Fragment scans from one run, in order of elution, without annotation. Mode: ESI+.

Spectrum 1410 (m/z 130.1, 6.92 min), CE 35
84.1,100%

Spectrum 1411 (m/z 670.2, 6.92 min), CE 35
638.5,97% 586.2,100% 557.4,68% 556.3,50% 486.4,84% 459.1,79% 439.1,30% 330.2,45% 308.9,65%

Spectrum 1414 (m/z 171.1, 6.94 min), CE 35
157.1,1% 154.2,7% 153.1,29% 143.1,9% 141.0,1% 139.1,100% 135.2,1% 130.0,2% 129.1,1% 127.2,2% 125.2,6% 111.2,2% 109.2,2% 98.9,2% 97.1,2% 89.1,76% 85.2,1% 72.1,9%

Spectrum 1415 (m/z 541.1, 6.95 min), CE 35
481.2,7% 477.2,14% 460.3,100% 425.2,5% 423.9,7% 413.2,18% 412.2,6% 408.8,3% 395.1,6% 381.9,10% 378.8,23% 363.8,38% 362.1,9% 347.2,29% 344.2,9% 340.8,32% 339.0,20% 332.4,11% 327.2,5% 287.1,5% 243.0,11%

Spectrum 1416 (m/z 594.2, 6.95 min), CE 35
578.2,11% 576.6,7% 549.3,69% 540.4,12% 526.8,15% 514.3,3% 504.2,3% 495.4,18% 487.2,9% 476.6,23% 475.8,12% 465.0,11% 460.3,19% 459.3,5% 436.0,4% 424.2,7% 413.8,29% 413.1,40% 402.1,3% 396.4,30% 395.2,48% 383.2,13% 382.4,67% 381.5,58% 358.2,29% 352.1,100% 346.9,70% 337.0,8% 336.1,4% 334.4,6% 333.1,35% 312.8,2% 273.1,11% 264.4,7% 245.9,8% 195.3,7%

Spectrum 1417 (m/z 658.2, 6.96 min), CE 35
640.3,10% 625.1,9% 622.8,3% 622.1,6% 587.7,4% 559.9,3% 500.0,3% 496.0,17% 483.4,9% 482.4,5% 477.9,100% 474.0,7% 467.3,13% 465.9,7% 462.1,5% 449.6,8% 448.1,8% 437.9,3% 437.1,7% 436.2,5% 416.1,4% 397.9,5% 380.2,13% 368.2,3% 364.6,6% 315.8,4% 285.3,8% 284.1,3% 270.9,3% 254.2,3% 238.1,4% 236.1,4% 204.1,9% 195.0,6% 193.6,4% 192.4,4%

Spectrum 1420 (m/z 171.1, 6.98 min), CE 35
154.2,5% 153.1,32% 148.3,2% 143.2,9% 141.0,3% 139.1,100% 135.1,4% 130.2,1% 129.2,1% 127.1,1% 125.1,8% 115.0,1% 113.3,1% 112.3,1% 111.0,2% 109.1,1% 103.3,1% 97.1,1% 89.1,89% 72.2,13%

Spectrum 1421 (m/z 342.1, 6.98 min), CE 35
326.2,3% 325.2,3% 324.4,11% 323.6,9% 314.8,3% 314.1,13% 312.4,2% 310.0,75% 306.0,4% 298.3,2% 289.8,1% 289.0,3% 285.4,2% 280.2,3% 278.0,9% 274.1,54% 260.7,1% 252.0,2% 245.3,2% 241.3,7% 235.9,1% 229.2,4% 227.2,1% 221.2,1% 213.2,3% 211.2,3% 195.1,2% 192.6,2% 180.1,1% 162.3,1% 147.1,2% 145.3,2% 144.3,21% 136.2,2% 130.3,4% 118.1,100%

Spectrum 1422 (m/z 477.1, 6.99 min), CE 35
464.0,37% 460.2,10% 459.2,43% 458.2,6% 441.1,11% 418.2,5% 413.0,11% 396.9,100% 395.0,19% 389.2,11% 380.7,29% 378.9,13% 377.3,9% 364.7,9% 360.0,53% 357.0,14% 356.1,10% 355.5,8% 343.8,18% 343.2,25% 337.9,12% 329.3,13% 319.0,12% 317.1,10% 315.1,10% 301.2,71% 283.1,9% 279.5,6% 259.1,10% 258.5,10% 206.1,7% 203.1,7% 198.3,6% 164.2,10% 163.1,6% 150.3,7%

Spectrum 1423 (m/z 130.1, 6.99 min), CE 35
84.2,100%

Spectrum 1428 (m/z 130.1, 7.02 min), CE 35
84.2,100%

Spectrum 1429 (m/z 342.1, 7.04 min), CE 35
342.1,1% 328.2,1% 326.4,2% 325.1,3% 324.0,19% 314.7,2% 314.0,4% 312.2,2% 310.0,99% 306.0,1% 304.7,1% 298.1,1% 296.2,3% 285.6,1% 280.2,3% 278.1,3% 276.8,1% 274.8,1% 274.1,51% 252.3,2% 245.3,2% 241.0,2% 230.3,2% 229.3,1% 226.9,2% 225.2,2% 217.2,3% 206.9,2% 201.9,1% 180.2,1% 156.3,1% 144.2,29% 130.1,7% 120.3,1% 118.1,100% 102.3,2%

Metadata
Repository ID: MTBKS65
